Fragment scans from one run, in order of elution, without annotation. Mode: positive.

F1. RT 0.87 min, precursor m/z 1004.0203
        MZ  INTENSITY
   229.924         67
   283.100         61
   321.930         60
   506.965         55
   511.026         57
   677.987         67
   911.103         52
   943.829         67
   943.989        999
   944.073        150
   944.676         35
   944.734         22
   944.963         39
   945.019        144
   945.074         68
   945.829         28
   945.988         62

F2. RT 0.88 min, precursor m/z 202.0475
        MZ  INTENSITY
    87.028         86
   132.100        137
   144.992        147
   147.117         86
   159.961        171
   159.978        137
   162.004         73
   169.066        183
   173.125        177
   183.028         89
   183.122        189
   202.048        999

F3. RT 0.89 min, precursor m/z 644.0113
        MZ  INTENSITY
   305.887         69
   357.249        191
   494.866         69
   599.322        207
   601.017        103
   615.958         57
   617.927        280
   644.019        999

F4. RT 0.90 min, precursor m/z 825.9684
        MZ  INTENSITY
   101.107         61
   230.899         89
   232.990         65
   233.087         59
   243.894         62
   263.912         66
   330.853         53
   337.220         71
   449.904         54
   534.862         64
   622.032        200
   693.944        103
   694.953         69
   695.963         70
   710.970         59
   711.945         69
   786.319         65
   825.976        999

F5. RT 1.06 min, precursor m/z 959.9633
        MZ  INTENSITY
   267.146         94
   352.850         87
   362.964        130
   487.919        148
   508.873        159
   563.011        133
   601.963        198
   617.017        130
   657.196        105
   657.989        112
   699.862         79
   832.925        170
   905.036        141
   910.764        130
   912.636        180
   957.987        404
   958.032        137
   959.968        999

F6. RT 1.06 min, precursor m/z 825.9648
        MZ  INTENSITY
   176.992         78
   188.069        172
   205.108        105
   243.896         82
   245.897         90
   263.908         90
   266.882        124
   317.948         67
   337.900         99
   417.928         75
   449.838         75
   467.931         79
   490.892         81
   548.347         70
   581.936        338
   622.032         97
   693.855        109
   825.967        999

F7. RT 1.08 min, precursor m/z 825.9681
        MZ  INTENSITY
   185.945         36
   188.067         59
   206.089         39
   245.899         67
   247.944         37
   248.929         45
   265.901         77
   301.091         36
   540.023         50
   579.911         37
   581.918         61
   582.928         38
   583.906         39
   622.013         68
   693.939         58
   693.976         47
   729.826         39
   825.966        999

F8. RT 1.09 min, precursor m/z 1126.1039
        MZ  INTENSITY
   170.061         54
   188.072        270
   189.065         72
   205.066         54
   205.099        999
   206.093         87
   208.050         62
   284.111         65
   400.936         93
   586.956         56
   676.797         94
   808.003         48
   845.292         65
   921.873         61
   922.000        297
   923.018         80
   923.074         56
   924.013         64

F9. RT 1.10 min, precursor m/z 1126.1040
        MZ  INTENSITY
   188.071        515
   203.095         46
   205.098        999
   206.110         99
   209.077         81
   250.891         65
   290.208         35
   298.149         62
   601.766         54
   605.035         58
   677.970         51
   921.717         77
   922.018        359
   923.032         56
   925.011         43
   927.154         40
   943.972         43
   944.999         41

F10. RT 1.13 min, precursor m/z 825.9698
        MZ  INTENSITY
   188.076         47
   238.953         47
   243.029         45
   245.894         51
   263.901         58
   287.909         60
   337.901         76
   358.885         65
   433.905         44
   433.950         48
   447.906         43
   451.921         49
   581.930         70
   583.921         51
   586.105         42
   622.039         52
   693.935         91
   825.970        999

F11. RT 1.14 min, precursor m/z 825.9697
        MZ  INTENSITY
   175.987         46
   205.039         55
   205.098         54
   222.892         43
   236.969         57
   245.890         40
   265.906         57
   335.903         70
   357.910         71
   405.909         57
   449.921         37
   583.940         46
   622.037         82
   673.927         61
   693.958         55
   694.947         38
   695.933         42
   825.966        999

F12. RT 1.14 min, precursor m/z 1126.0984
        MZ  INTENSITY
   188.071        588
   205.061         32
   205.094        999
   206.099        167
   209.069         67
   209.973         46
   283.091         53
   495.960         47
   580.643         52
   921.673         58
   921.907         40
   922.010        352
   923.917         44
   923.999         67
   943.973         76

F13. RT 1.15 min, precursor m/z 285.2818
        MZ  INTENSITY
   121.084        191
   127.887         65
   153.122        191
   205.181        220
   229.224        209
   246.121        260
   249.221        159
   249.748         40
   251.118        206
   261.979        180
   285.279        999

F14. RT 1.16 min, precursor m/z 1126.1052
        MZ  INTENSITY
   146.059         32
   159.092         64
   188.073        387
   189.070        125
   205.096        999
   206.099         98
   248.921         65
   284.106         40
   320.858         38
   433.936         61
   495.011         38
   580.934         36
   592.815         34
   705.870         39
   790.995         61
   922.006        273
   923.021         72
   943.965         42

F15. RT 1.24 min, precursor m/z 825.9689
        MZ  INTENSITY
   188.068        109
   197.993         75
   245.894        151
   265.906        135
   311.943         67
   315.889         84
   335.912        128
   457.201         75
   470.886         67
   475.983         64
   488.915         65
   558.024         75
   581.951         93
   622.021        236
   693.948         79
   700.146         81
   790.993         66
   825.969        999

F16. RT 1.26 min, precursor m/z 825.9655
        MZ  INTENSITY
   188.059         48
   229.935         55
   243.893         48
   247.932         46
   263.891         43
   298.915         43
   313.936         53
   337.901         76
   357.911         81
   358.894         50
   447.946         44
   581.931         43
   583.922         48
   622.027        182
   675.182         43
   711.958         50
   821.894         49
   825.968        999

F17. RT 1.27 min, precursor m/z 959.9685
        MZ  INTENSITY
   166.032        221
   251.125        146
   299.882        104
   322.941         98
   335.093        176
   353.919        205
   454.909        137
   470.926        156
   476.924        185
   565.960        101
   568.975        111
   789.977        137
   825.959        117
   844.244        124
   898.009        114
   957.986        664
   958.070        140
   959.961        999

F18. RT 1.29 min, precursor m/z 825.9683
        MZ  INTENSITY
   188.072        191
   205.097         73
   263.910         67
   266.877        142
   299.937         77
   321.926         92
   335.903         71
   357.925         84
   453.697         78
   467.928         70
   469.925        158
   545.988         75
   581.935        113
   622.023        173
   665.926         81
   693.951        244
   823.103         76
   825.967        999

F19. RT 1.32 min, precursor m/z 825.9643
        MZ  INTENSITY
   205.049         67
   205.097        110
   245.894         88
   254.938         58
   263.905        136
   337.905         58
   401.913         58
   465.903         66
   469.912         74
   579.935         88
   581.935        145
   622.031        497
   623.028         97
   624.039         72
   677.948         68
   693.944         59
   822.025        102
   825.968        999

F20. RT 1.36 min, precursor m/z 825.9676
        MZ  INTENSITY
   188.069        186
   205.098        186
   206.108         76
   207.097         75
   247.896         87
   263.899        139
   266.899         80
   288.023         72
   475.980         86
   565.990         99
   581.946         87
   621.941        133
   622.018        198
   623.016        106
   664.968         82
   675.984         75
   695.943         86
   825.971        999

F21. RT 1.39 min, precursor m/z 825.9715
        MZ  INTENSITY
   170.058         77
   175.948         81
   188.062        123
   205.093        152
   245.894        275
   248.003         65
   289.917         66
   349.980         97
   358.888         83
   377.925         69
   449.880         62
   477.981         67
   540.029         72
   581.928         92
   622.034        279
   693.949        205
   807.986         62
   825.965        999

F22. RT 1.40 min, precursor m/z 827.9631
        MZ  INTENSITY
   188.073         90
   205.102        229
   206.103        164
   230.896         79
   245.891         78
   247.880         82
   335.908         90
   469.927         87
   477.987         79
   540.054         94
   558.015         86
   581.928         92
   582.922        132
   622.034        386
   623.023         90
   711.896         97
   825.969        999
   827.971        401

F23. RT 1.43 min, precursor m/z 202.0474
        MZ  INTENSITY
   137.957         73
   155.971        165
   182.039        157
   183.115         38
   202.044        999

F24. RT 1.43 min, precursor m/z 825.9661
        MZ  INTENSITY
   148.959         58
   188.073         95
   191.936         63
   252.930         95
   263.903         66
   263.925         66
   265.883         66
   315.910         62
   355.920         59
   379.895         59
   425.043         59
   449.916         90
   469.921         98
   561.921         62
   565.957         62
   581.920         87
   622.026        130
   825.968        999

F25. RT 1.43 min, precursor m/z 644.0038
        MZ  INTENSITY
   469.161        251
   580.951         79
   644.004        999

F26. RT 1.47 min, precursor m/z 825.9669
        MZ  INTENSITY
   228.913         55
   229.916         52
   244.878         57
   247.893        102
   250.906         45
   263.901         62
   266.873         45
   266.898         43
   284.104         49
   335.903         72
   339.891         64
   364.910         67
   378.920         69
   483.726         49
   581.927        105
   582.916         58
   583.953         49
   825.963        999

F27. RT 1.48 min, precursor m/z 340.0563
        MZ  INTENSITY
    80.951        240
   167.892         54
   197.038        265
   332.225        141
   340.059        999

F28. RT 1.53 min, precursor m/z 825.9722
        MZ  INTENSITY
   185.950         80
   245.888         57
   246.911         70
   263.902        103
   276.942         79
   283.107         66
   356.953         75
   429.850         66
   447.923         80
   469.866         57
   469.928         67
   471.840         57
   487.213         58
   581.916         71
   693.948        108
   694.960        101
   822.462         57
   825.967        999

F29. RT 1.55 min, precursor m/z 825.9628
        MZ  INTENSITY
   243.940         66
   245.893        117
   256.916         61
   257.106         56
   266.928         66
   300.928         58
   337.904         54
   339.900         54
   378.870         54
   391.966         67
   469.939        122
   581.930         90
   693.918         57
   711.955         97
   712.221        104
   712.964         66
   798.127         56
   825.964        999

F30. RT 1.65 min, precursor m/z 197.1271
        MZ  INTENSITY
   116.067         60
   120.078        122
   130.086         82
   154.972         76
   197.131        999

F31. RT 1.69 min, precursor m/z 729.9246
        MZ  INTENSITY
   231.940        146
   245.896        123
   259.864        105
   263.853         85
   295.203        170
   301.039        120
   371.896        237
   373.870        114
   411.280        105
   486.885        114
   488.868        105
   553.637         53
   607.852        111
   615.922         94
   695.968        138
   729.923        999

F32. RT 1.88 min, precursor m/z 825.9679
        MZ  INTENSITY
   229.914        291
   245.865        356
   245.894        361
   247.888        351
   263.907        250
   281.919        203
   284.118        305
   310.897        250
   315.891        213
   319.913        287
   351.016        236
   357.908        315
   470.877        203
   567.962        194
   581.934        999
   693.915        259
   694.939        291
   711.959        208

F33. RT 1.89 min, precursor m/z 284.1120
        MZ  INTENSITY
   157.069        315
   161.115        473
   240.230        300
   244.868        285
   247.247        255
   261.009        361
   263.085        533
   282.191        338
   284.114        999

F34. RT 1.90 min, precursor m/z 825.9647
        MZ  INTENSITY
   175.988         67
   210.927         77
   243.912         70
   245.886        115
   252.915         67
   256.971         82
   263.905        123
   277.098         67
   299.076         80
   325.893         76
   337.903         93
   469.914         92
   561.927         92
   574.148         77
   581.930         90
   673.971         85
   693.948        205
   825.964        999

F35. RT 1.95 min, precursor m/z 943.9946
        MZ  INTENSITY
   115.032        102
   203.097        145
   283.080         73
   284.102         98
   311.120        122
   330.968        114
   337.139        114
   340.800         90
   349.003        149
   454.943        120
   513.247        143
   552.939         92
   683.262         82
   688.193        118
   701.396         75
   756.893         77
   789.989        128
   943.984        999

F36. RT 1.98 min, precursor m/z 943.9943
        MZ  INTENSITY
   125.032        127
   223.130        135
   229.910        114
   333.285         37
   411.165        105
   415.234        111
   429.125         70
   439.039        107
   565.960        114
   689.978         66
   690.216        103
   943.994        999

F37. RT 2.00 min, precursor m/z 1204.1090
        MZ  INTENSITY
   262.141         41
   279.116         51
   281.056         65
   281.175         53
   281.242         67
   283.061         58
   283.104        999
   284.107        270
   351.249         76
   366.912         53
   544.211         43
   616.884         41
   882.712         48
   923.043         63
   943.897         78
   943.988        563
   944.851         43
   944.986        318

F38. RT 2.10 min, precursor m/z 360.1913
        MZ  INTENSITY
   116.072        285
   120.080         92
   166.091        154
   173.057         94
   217.134        248
   218.139        122
   245.133        565
   246.129        113
   248.136         37
   263.134        317
   270.184         37
   299.095        110
   299.163        117
   320.026         92
   337.220        110
   354.171         92
   358.128         73
   360.197        999

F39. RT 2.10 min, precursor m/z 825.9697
        MZ  INTENSITY
   252.937        131
   269.069        117
   310.913        115
   358.888        159
   419.132        125
   468.780        115
   469.923        110
   469.958        136
   471.928        112
   472.901        123
   581.951        129
   582.933        153
   644.021        115
   677.982        144
   693.952        308
   695.949        131
   712.923        134
   825.975        999

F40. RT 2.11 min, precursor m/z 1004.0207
        MZ  INTENSITY
   331.214        140
   400.053        109
   471.076         82
   521.007         49
   540.926         64
   727.045         57
   818.950         69
   825.923         42
   901.980         20
   943.835         53
   943.936        215
   943.998        999
   944.125         57
   944.994        348
   957.835         27

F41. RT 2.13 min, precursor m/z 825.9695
        MZ  INTENSITY
   245.897        152
   251.071         81
   255.074         75
   262.892         65
   263.103         67
   277.913         64
   314.141         58
   335.883         65
   359.912        103
   470.880         67
   565.987         74
   582.914         56
   583.930         83
   675.981         62
   695.950         67
   822.023         65
   822.993         61
   825.964        999

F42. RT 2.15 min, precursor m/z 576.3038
        MZ  INTENSITY
   155.096        142
   183.152        157
   217.118        660
   235.121        221
   266.122        288
   294.123        165
   314.173        999
   315.171        374
   345.167        266
   363.172        168
   428.213        131
   473.211        127
   476.265        225
   500.236        241
   524.264        152
   569.297        135
   573.306        138
   576.305        498

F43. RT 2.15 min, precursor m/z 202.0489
        MZ  INTENSITY
    87.034        230
   106.990         88
   174.059         71
   202.050        999

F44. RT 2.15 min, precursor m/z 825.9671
        MZ  INTENSITY
   245.900         92
   256.968         97
   262.899         75
   264.896         84
   265.907        139
   287.908         90
   338.884        123
   449.906         87
   469.922         76
   471.917        107
   543.963         85
   581.931        148
   583.867        116
   608.359         78
   669.732         90
   693.950        178
   695.932        103
   825.966        999

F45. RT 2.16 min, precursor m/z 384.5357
        MZ  INTENSITY
   102.058        214
   110.070        507
   183.150        268
   199.102        276
   213.126        149
   215.137        163
   217.116        286
   235.120        672
   237.123        135
   248.112        146
   249.100        599
   266.124        999
   267.130        180
   296.159        323
   300.153        137
   314.169        458
   315.181        232
   363.182        152

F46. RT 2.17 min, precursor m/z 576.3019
        MZ  INTENSITY
   110.071        193
   166.108        102
   217.116        745
   229.159        113
   235.120        700
   236.122        103
   248.115        117
   266.123        787
   270.147        104
   276.113        167
   314.169        999
   315.175        146
   339.210        145
   340.208        106
   363.186        318
   477.266        115
   545.317        203
   573.321        130

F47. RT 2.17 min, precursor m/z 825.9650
        MZ  INTENSITY
   244.125         63
   244.928         83
   245.891         59
   256.967         58
   263.899         55
   288.093         66
   313.885         52
   321.926         97
   337.912         57
   415.087         90
   437.222         55
   469.914         62
   470.930         97
   477.178         77
   583.959         52
   634.166         57
   693.959         67
   825.967        999

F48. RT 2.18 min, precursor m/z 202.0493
        MZ  INTENSITY
   140.949         87
   181.190         65
   202.049        999

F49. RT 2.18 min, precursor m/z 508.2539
        MZ  INTENSITY
   140.972        449
   217.115        984
   266.897        347
   301.126        753
   314.179        999
   320.107        579
   391.189        782
   403.186        536
   447.094        463
   447.201        782
   474.211        188
   494.182        550
   506.226        420
   506.297        666

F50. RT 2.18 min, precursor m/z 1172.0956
        MZ  INTENSITY
   251.082        999
   252.086        242
   436.830        105
   476.235         97
   567.912         70
   699.493         75
   735.468        195
   789.971         90
   855.101        120
   872.921        100
   927.917         82
   943.857         82
   943.984        899
   944.970        132
   945.965        100
   956.342         77
  1019.859        110
  1110.214         72

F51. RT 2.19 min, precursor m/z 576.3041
        MZ  INTENSITY
   110.072        174
   155.095        109
   195.113        118
   209.097        129
   217.119        188
   218.120         90
   235.117        219
   236.121         81
   249.094        153
   266.126        300
   276.107        128
   314.167        999
   315.167        220
   328.140         89
   339.100         99
   345.165         81
   363.185        126
   573.326         96

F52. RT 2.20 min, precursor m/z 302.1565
        MZ  INTENSITY
    84.041        224
    91.055        159
   102.076        145
   130.053        405
   136.076        206
   197.117        344
   198.120        174
   202.045        138
   203.046        217
   215.132        185
   227.093        203
   233.130        337
   236.109        174
   244.089        235
   244.128        246
   245.139        163
   278.074        232
   302.153        999

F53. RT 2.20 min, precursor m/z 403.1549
        MZ  INTENSITY
    84.081        144
   147.081         97
   163.087        119
   181.100        117
   239.143        137
   240.111        113
   244.091        113
   249.106         93
   289.097        104
   317.120         88
   318.013         77
   328.079         88
   339.213        144
   356.245         91
   384.226         97
   396.260         73
   401.247        128
   403.159        999

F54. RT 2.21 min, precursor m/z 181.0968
        MZ  INTENSITY
   123.080        150
   181.096        999

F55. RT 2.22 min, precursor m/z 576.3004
        MZ  INTENSITY
   155.095        109
   211.146        121
   217.120        929
   226.111        115
   235.125        196
   238.133        138
   249.099        129
   252.143        176
   266.124        453
   314.170        999
   315.170        296
   328.147        200
   339.205        128
   341.158        108
   345.173        159
   363.172        227
   474.198        138
   576.308        354

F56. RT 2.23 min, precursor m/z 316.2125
        MZ  INTENSITY
   102.055        118
   102.073        184
   102.093        144
   116.071        244
   123.117        135
   173.128        138
   187.078        113
   201.122         91
   221.097        104
   299.098        115
   316.210        999

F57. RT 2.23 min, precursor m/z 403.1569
        MZ  INTENSITY
   117.066        118
   118.968         28
   129.027         97
   233.091        107
   241.080         90
   244.133        103
   268.105        135
   279.130         49
   311.198         51
   331.958         79
   401.211         30
   401.268         39
   403.157        999

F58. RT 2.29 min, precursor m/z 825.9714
        MZ  INTENSITY
   203.097         51
   245.893         87
   252.926         62
   263.904         87
   310.895         42
   317.950         52
   338.902         42
   388.889         57
   448.292         42
   469.936         85
   471.924         81
   475.273         55
   581.938        108
   582.922         70
   653.258         53
   693.941        128
   822.997         92
   825.972        999

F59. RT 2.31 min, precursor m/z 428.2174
        MZ  INTENSITY
   156.097        226
   182.140        200
   217.119        999
   218.094        239
   235.119        413
   252.081        216
   266.128        380
   269.104        524
   270.114        226
   272.117        200
   276.161        265
   314.174        684
   315.171        295
   316.172        269
   380.146        308
   397.161        511
   398.175        301
   419.691        239

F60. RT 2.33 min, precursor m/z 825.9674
        MZ  INTENSITY
   203.066        106
   207.075        114
   245.887        206
   263.902         93
   265.899        132
   317.058        114
   335.907         97
   337.901         97
   339.994        114
   411.898        102
   425.006        108
   433.959        106
   469.907        127
   471.925         93
   490.911        108
   693.928        146
   693.958        121
   825.964        999

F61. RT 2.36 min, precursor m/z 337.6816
        MZ  INTENSITY
   101.074        280
   118.088        148
   136.074        161
   143.118        951
   144.111        154
   147.083        469
   171.107        501
   172.118        167
   183.140        196
   197.041        170
   224.032        206
   227.104        186
   228.108        206
   233.123        427
   244.126        999
   247.128        173
   261.125        254
   268.163        161

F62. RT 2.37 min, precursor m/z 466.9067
        MZ  INTENSITY
    98.059        120
   110.069        107
   127.060        102
   166.052        999
   167.053        247
   171.112        121
   175.092        104
   181.098        127
   235.118        212
   252.124        167
   265.117        165
   266.126        253
   280.170        109
   296.169        261
   363.187        109
   391.177        153
   432.117        104
   441.113        104

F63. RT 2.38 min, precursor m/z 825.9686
        MZ  INTENSITY
   147.076         72
   229.940         59
   234.962         93
   260.115         59
   296.168         60
   321.895         59
   347.942         62
   357.904         84
   431.950         72
   447.920         79
   579.918         58
   581.889         82
   581.948        102
   603.461         73
   644.011         82
   693.961        157
   711.950         70
   825.963        999

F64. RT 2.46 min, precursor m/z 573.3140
        MZ  INTENSITY
   129.100        134
   158.110        109
   197.103        146
   217.118        148
   226.083        109
   233.138        155
   245.117        127
   248.925        109
   249.096        196
   274.087        107
   293.022        138
   314.168        121
   341.251        136
   372.201        100
   413.263         98
   446.227        113
   477.284        115
   573.311        999

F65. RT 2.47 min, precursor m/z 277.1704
        MZ  INTENSITY
   101.072        404
   129.065        213
   130.046        346
   142.100        255
   147.079        191
   152.125        146
   169.129        128
   179.111        115
   183.148        404
   197.129        134
   211.139        738
   211.981        149
   212.143        285
   230.092        152
   241.158        128
   244.130        999
   247.181        118
   248.007        188

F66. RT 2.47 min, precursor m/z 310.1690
        MZ  INTENSITY
   104.052        882
   107.051        140
   116.075        122
   120.085        155
   129.085         82
   147.114        115
   181.098        105
   217.132        100
   226.152        237
   230.139         87
   244.134        137
   244.165        999
   245.135        319
   245.165         67
   246.182         82
   264.110        135
   279.099        115
   299.200        130

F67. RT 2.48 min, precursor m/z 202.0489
        MZ  INTENSITY
    93.734         45
   119.347         48
   184.134        179
   202.049        999

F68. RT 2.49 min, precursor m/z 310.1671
        MZ  INTENSITY
    84.079         73
   104.053        999
   105.052        108
   116.073        174
   129.071         63
   173.106         45
   183.150         55
   185.120         47
   217.105         56
   217.132         73
   218.131         79
   238.126         42
   244.165        599
   245.128         70
   245.170         45
   249.129         51
   257.129         42
   286.171         99

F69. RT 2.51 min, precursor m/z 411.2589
        MZ  INTENSITY
   113.112        377
   137.125        328
   155.108        356
   169.140        192
   183.150        301
   197.127        274
   215.138        999
   294.181        746
   298.185        322
   299.182        274
   302.143        281
   303.199        301
   329.047        267
   334.179        281
   340.192        335
   378.211        260
   393.238        431
   408.256        267

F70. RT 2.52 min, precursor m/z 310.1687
        MZ  INTENSITY
   104.050        999
   131.090        180
   147.093        225
   150.137        150
   160.108        188
   183.149        222
   202.110         68
   210.875        161
   211.136        192
   226.154        364
   229.098        120
   244.161        237
   245.016        101
   245.122        199
   245.164        398
   253.119        131
   260.143        173

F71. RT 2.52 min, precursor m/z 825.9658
        MZ  INTENSITY
   145.026         61
   183.959         55
   217.126         68
   245.936         65
   252.921         51
   263.886         50
   263.908         66
   297.935         57
   321.999         62
   384.962         55
   387.971         59
   449.916         76
   579.947         53
   581.935        117
   693.925         60
   694.001         57
   694.955         53
   825.958        999

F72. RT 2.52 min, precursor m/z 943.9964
        MZ  INTENSITY
   233.133        104
   234.148         88
   251.142        100
   261.086         65
   399.060        131
   412.063         92
   502.251         63
   523.199         53
   529.235         94
   556.203         51
   557.195        110
   572.974         47
   596.840         67
   626.301         80
   709.428         79
   902.023        118
   911.340         63
   943.996        999

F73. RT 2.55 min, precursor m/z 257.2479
        MZ  INTENSITY
   166.095        999
   183.099        984
   195.171        790
   211.148        507
   229.146        596

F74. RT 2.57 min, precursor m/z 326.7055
        MZ  INTENSITY
   104.049        185
   129.105        115
   131.056        174
   147.074        129
   169.139        124
   183.094        120
   185.162        208
   201.180        163
   211.142        267
   214.163        176
   227.104        348
   228.107        176
   244.131        999
   245.142        113
   267.271        127
   274.076        149
   285.263        122
   321.097        120

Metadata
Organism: Staphylococcus aureus
Acquired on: maXis
Preparation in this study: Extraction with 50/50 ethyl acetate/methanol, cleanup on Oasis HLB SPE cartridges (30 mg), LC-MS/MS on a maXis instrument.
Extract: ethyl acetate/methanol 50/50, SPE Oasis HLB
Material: bacterial isolate extract
Clinical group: atopic dermatitis
Title: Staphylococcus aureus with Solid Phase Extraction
